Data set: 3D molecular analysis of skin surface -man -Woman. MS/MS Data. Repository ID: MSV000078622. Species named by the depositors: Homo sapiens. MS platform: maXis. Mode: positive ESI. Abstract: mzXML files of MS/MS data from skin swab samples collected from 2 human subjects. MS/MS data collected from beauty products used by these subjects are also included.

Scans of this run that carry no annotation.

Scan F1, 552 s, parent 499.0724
strong (>30%): 497.376 497.235 479.755 452.927 294.937 226.947 158.961
medium (5-30%): 454.207 158.094 105.069

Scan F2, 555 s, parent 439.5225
strong (>30%): 437.352 437.249 437.202 397.336 389.184 367.142 357.157 316.169 270.970 127.001

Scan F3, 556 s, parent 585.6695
strong (>30%): 583.341 562.628 554.361 518.964 504.038 448.934 446.900 315.000 310.912 148.114

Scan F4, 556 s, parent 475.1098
strong (>30%): 473.340 472.329 270.981 135.000
medium (5-30%): 473.399 472.283 360.939 271.982 216.911 137.011

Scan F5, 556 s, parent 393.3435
strong (>30%): 379.770 358.155 347.280 323.149 305.133 282.089 226.955 196.980 184.113 135.101

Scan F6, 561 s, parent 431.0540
strong (>30%): 362.923 294.942 226.953
medium (5-30%): 428.339 397.244 312.306 296.995 292.931 184.886 105.874

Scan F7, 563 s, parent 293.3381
strong (>30%): 160.131
medium (5-30%): 291.138 273.213 226.957 188.131 161.132 158.960 153.199 125.894
weak (<5%): 160.172

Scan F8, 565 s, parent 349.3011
strong (>30%): 347.192 347.157 347.118 311.921 311.215 218.168 216.920 214.970 160.135 88.084

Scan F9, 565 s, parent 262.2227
strong (>30%): 260.081 238.036 232.931 230.158 162.110 144.868

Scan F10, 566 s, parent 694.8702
strong (>30%): 670.445 424.893 422.951 422.101 312.295 311.292 309.279 226.951
medium (5-30%): 675.069 566.905

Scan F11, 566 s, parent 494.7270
strong (>30%): 430.915 362.929 299.353 226.950
medium (5-30%): 446.956 433.513 421.222 262.165 184.889 158.960

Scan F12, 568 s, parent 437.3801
strong (>30%): 371.174 325.151 324.893 320.864 300.997 288.924 270.307 265.072 205.053 134.090

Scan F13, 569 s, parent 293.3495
strong (>30%): 273.220 251.161 224.940 207.090 204.020 172.080 161.129 160.131 160.028 142.117

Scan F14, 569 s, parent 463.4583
strong (>30%): 461.077 436.379 405.220 270.976 257.919 255.973 243.940 227.949 226.949 216.925

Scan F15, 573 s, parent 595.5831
strong (>30%): 570.708 560.812 538.343 469.252 460.855 294.296 279.328 226.940 184.882 135.001

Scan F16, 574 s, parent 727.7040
strong (>30%): 725.483 685.431 663.413 658.487 421.233 401.919 388.858 354.342 283.263 237.174

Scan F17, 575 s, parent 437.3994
strong (>30%): 406.210 399.330 399.171 371.158 349.308 342.027 327.092 323.259 253.072 173.074

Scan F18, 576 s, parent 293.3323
strong (>30%): 160.133 158.962
medium (5-30%): 227.076 226.944 161.136 156.948 151.032 142.122 102.090 95.902

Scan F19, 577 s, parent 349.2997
strong (>30%): 347.178 347.140 309.266 295.892 294.293 283.066 215.098 201.940 193.890 124.114

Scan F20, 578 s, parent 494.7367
strong (>30%): 493.222 493.207 362.925 270.311 226.953
medium (5-30%): 492.483 469.802 359.034 354.899 218.180

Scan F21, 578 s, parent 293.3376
strong (>30%): 291.140 160.129 158.964
medium (5-30%): 274.228 234.102 226.948 206.093 159.820 158.107 158.014

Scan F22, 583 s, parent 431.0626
strong (>30%): 226.950 158.957
medium (5-30%): 429.312 428.310 398.210 362.930 294.940 227.953 226.894 210.105

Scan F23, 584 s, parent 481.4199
strong (>30%): 479.855 479.154 478.318 478.244 448.248 348.955 346.003 226.954 210.050 149.108

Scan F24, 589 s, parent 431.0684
strong (>30%): 362.922 226.950
medium (5-30%): 428.250 402.765 389.176 363.928 294.937 292.952 282.079 158.964

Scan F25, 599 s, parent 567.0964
strong (>30%): 430.915 362.925 226.949 158.967
medium (5-30%): 548.551 485.308 352.007 298.020 294.935 172.107

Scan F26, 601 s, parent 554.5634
strong (>30%): 551.632 551.264 547.118 530.340 430.910 375.019 350.887 303.148 295.061 238.033

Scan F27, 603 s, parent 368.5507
strong (>30%): 366.399 366.186 324.321 310.302 299.996 268.256 229.186 135.041 109.098 107.044

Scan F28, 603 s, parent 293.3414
strong (>30%): 165.986 160.129
medium (5-30%): 291.102 259.144 233.079 166.946 161.135 142.118

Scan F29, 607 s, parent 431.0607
strong (>30%): 226.950
medium (5-30%): 429.339 429.298 429.236 428.408 319.003 247.029 227.953 209.958 143.962
